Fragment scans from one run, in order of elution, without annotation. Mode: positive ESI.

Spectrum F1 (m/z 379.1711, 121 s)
- 157.0569: 38.87%
- 158.0923: 37.48%
- 200.0858: 73.78%
- 200.1249: 67.19%
- 218.0961: 73.24%
- 228.0822: 61.57%
- 233.1258: 35.64%
- 237.1202: 36.77%
- 243.1083: 49.02%
- 266.1008: 57.62%
- 281.1113: 80.57%
- 297.0517: 59.28%
- 323.1981: 42.26%
- 377.1718: 100.00%

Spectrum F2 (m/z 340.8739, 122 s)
- 146.0761: 14.09%
- 166.0816: 12.80%
- 175.1182: 100.00%
- 176.1234: 15.07%
- 177.1331: 12.38%
- 180.0722: 28.26%
- 182.1130: 16.49%
- 193.1288: 16.62%
- 197.1242: 15.15%
- 200.1250: 19.71%
- 221.1245: 17.92%
- 227.1353: 12.11%
- 295.1635: 13.62%
- 322.1749: 40.67%

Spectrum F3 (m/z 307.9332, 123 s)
- 133.0708: 15.82%
- 144.0756: 11.33%
- 146.0544: 27.22%
- 159.0869: 8.61%
- 170.0548: 9.42%
- 175.1177: 41.77%
- 180.0969: 8.49%
- 188.0663: 100.00%
- 189.0697: 18.87%
- 196.0909: 22.89%
- 200.0657: 9.84%
- 205.0939: 8.47%
- 259.1399: 9.56%
- 292.1636: 14.82%

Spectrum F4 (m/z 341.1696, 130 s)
- 126.0492: 10.91%
- 144.0756: 14.65%
- 166.0452: 35.55%
- 180.0970: 59.08%
- 181.1285: 15.65%
- 197.1243: 56.59%
- 198.1083: 100.00%
- 199.1113: 12.87%
- 200.1252: 10.32%
- 251.1362: 22.49%
- 295.1636: 48.12%
- 297.1425: 43.21%
- 305.1468: 16.76%
- 341.1696: 15.93%

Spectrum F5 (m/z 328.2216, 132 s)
- 136.0703: 5.27%
- 169.0716: 3.87%
- 183.1446: 100.00%
- 184.0915: 3.00%
- 184.1472: 13.61%
- 185.1594: 3.07%
- 195.1089: 5.29%
- 231.1668: 9.11%
- 237.1326: 9.38%
- 250.1410: 7.04%
- 256.1264: 11.05%
- 265.1647: 23.66%
- 266.1692: 6.14%
- 326.1949: 19.41%

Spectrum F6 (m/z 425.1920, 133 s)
- 166.0816: 37.28%
- 196.0928: 20.21%
- 208.0929: 40.28%
- 213.1198: 24.41%
- 214.1039: 33.40%
- 232.1148: 82.96%
- 263.1364: 71.39%
- 292.1161: 36.11%
- 305.1479: 89.40%
- 306.1515: 15.06%
- 310.1271: 24.48%
- 389.1705: 100.00%
- 390.1739: 23.56%
- 425.1929: 15.41%

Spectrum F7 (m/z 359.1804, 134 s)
- 130.0442: 7.77%
- 143.0676: 6.14%
- 144.0752: 6.89%
- 157.0560: 8.10%
- 158.0916: 100.00%
- 159.0938: 11.85%
- 168.0761: 21.04%
- 170.0560: 6.73%
- 170.0917: 12.21%
- 185.0513: 20.24%
- 185.1027: 18.03%
- 196.0715: 10.91%
- 197.1240: 6.60%
- 200.0878: 8.04%

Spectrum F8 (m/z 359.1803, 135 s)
- 130.0442: 7.30%
- 143.0677: 6.48%
- 144.0750: 5.67%
- 157.0557: 5.98%
- 158.0914: 100.00%
- 159.0939: 11.45%
- 168.0760: 21.98%
- 170.0552: 6.42%
- 170.0912: 10.88%
- 184.0711: 5.19%
- 185.0514: 23.13%
- 185.1030: 14.17%
- 196.0713: 12.41%
- 197.1240: 5.94%

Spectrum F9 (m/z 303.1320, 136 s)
- 144.0967: 6.83%
- 146.0912: 6.87%
- 158.1124: 3.99%
- 195.0876: 100.00%
- 196.0910: 13.46%
- 206.0797: 4.33%
- 207.0875: 11.84%
- 208.0946: 3.32%
- 213.1347: 11.89%
- 224.0910: 4.68%
- 225.0984: 6.27%
- 259.1417: 21.01%
- 260.1445: 3.59%
- 285.1213: 13.76%

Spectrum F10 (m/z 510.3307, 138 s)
- 171.1446: 8.51%
- 197.1243: 3.99%
- 199.1401: 22.40%
- 213.1196: 100.00%
- 214.1229: 11.11%

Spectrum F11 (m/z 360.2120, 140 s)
- 129.0601: 15.27%
- 158.0918: 16.99%
- 170.1131: 32.20%
- 194.1133: 35.47%
- 197.1244: 73.34%
- 198.1087: 13.07%
- 198.1272: 8.01%
- 201.1197: 11.55%
- 209.0514: 6.86%
- 213.1195: 10.73%
- 215.1352: 100.00%
- 216.0842: 39.77%
- 216.1380: 7.86%
- 295.1624: 6.26%

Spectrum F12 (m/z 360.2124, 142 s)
- 129.0604: 15.20%
- 158.0916: 15.77%
- 170.1129: 29.25%
- 194.1135: 28.20%
- 197.1244: 77.00%
- 198.1087: 9.97%
- 198.1276: 10.39%
- 201.1195: 26.12%
- 209.0520: 9.92%
- 213.1199: 10.96%
- 215.1352: 100.00%
- 216.0844: 34.35%
- 216.1387: 6.81%
- 247.1265: 9.14%

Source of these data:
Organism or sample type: Aspergillus oryzae
Acquired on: impact II
Sample: medium: YPD; strain: RIB40
Dataset: Aspergillus oryzae RIB40 in different media
